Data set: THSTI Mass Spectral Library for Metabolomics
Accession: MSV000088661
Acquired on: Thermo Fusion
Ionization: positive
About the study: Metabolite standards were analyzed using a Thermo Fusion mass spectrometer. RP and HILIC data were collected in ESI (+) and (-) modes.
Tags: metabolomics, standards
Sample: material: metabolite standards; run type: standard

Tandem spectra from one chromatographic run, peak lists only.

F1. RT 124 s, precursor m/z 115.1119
108.9592 (6), 96.9958 (13), 95.0166 (9), 94.1138 (4), 92.0576 (5), 91.0576 (100), 90.9484 (23), 81.0010 (8)

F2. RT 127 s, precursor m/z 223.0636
209.0134 (100), 208.0201 (18), 157.0174 (16), 137.8620 (16), 131.0963 (17), 71.0744 (14), 71.0350 (15), 67.9090 (15)

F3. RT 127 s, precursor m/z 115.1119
108.9593 (4), 107.8947 (3), 96.9960 (20), 95.0167 (8), 93.0371 (6), 91.0582 (100), 90.9484 (14), 85.0045 (4), 81.0009 (6), 78.0639 (4), 77.0165 (4), 57.0774 (4)

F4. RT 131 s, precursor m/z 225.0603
197.2272 (89), 138.0811 (96), 125.9734 (92), 52.9594 (100)

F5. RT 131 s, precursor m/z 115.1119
96.9959 (21), 95.0164 (6), 93.0372 (5), 92.0577 (6), 91.0576 (100), 90.9485 (22), 81.0008 (6)

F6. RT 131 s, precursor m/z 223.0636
209.0132 (100), 148.9698 (17), 68.9295 (21), 61.9667 (18)

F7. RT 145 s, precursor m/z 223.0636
209.0133 (100), 173.5235 (95), 164.0086 (18), 162.3577 (16), 155.2220 (16), 71.6458 (16), 64.9656 (19), 64.1784 (14), 59.7157 (17), 57.1577 (16), 52.2106 (15)

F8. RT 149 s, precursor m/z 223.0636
209.0133 (84), 200.3179 (18), 194.9753 (21), 193.4093 (16), 173.5235 (100), 146.0314 (14), 125.7272 (15), 104.4910 (17), 100.8008 (16), 88.2088 (16), 87.5663 (21), 82.8438 (18), 72.2767 (16), 61.5320 (14), 52.8465 (15)

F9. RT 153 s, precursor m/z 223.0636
209.0133 (70), 173.5193 (100), 139.9041 (13), 91.0581 (19), 65.1907 (13), 61.2138 (14), 60.7410 (16), 57.1705 (14), 52.2082 (13), 50.4007 (17)

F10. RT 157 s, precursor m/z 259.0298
177.0258 (30), 159.0148 (11), 151.0465 (28), 137.1150 (4), 133.0347 (100), 117.9605 (7), 115.0246 (16)

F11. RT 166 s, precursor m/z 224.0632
209.0123 (100), 119.9572 (71), 113.9254 (62), 105.9893 (69)

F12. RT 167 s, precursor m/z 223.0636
209.0132 (100), 125.9767 (17), 109.1194 (16), 100.8568 (18)
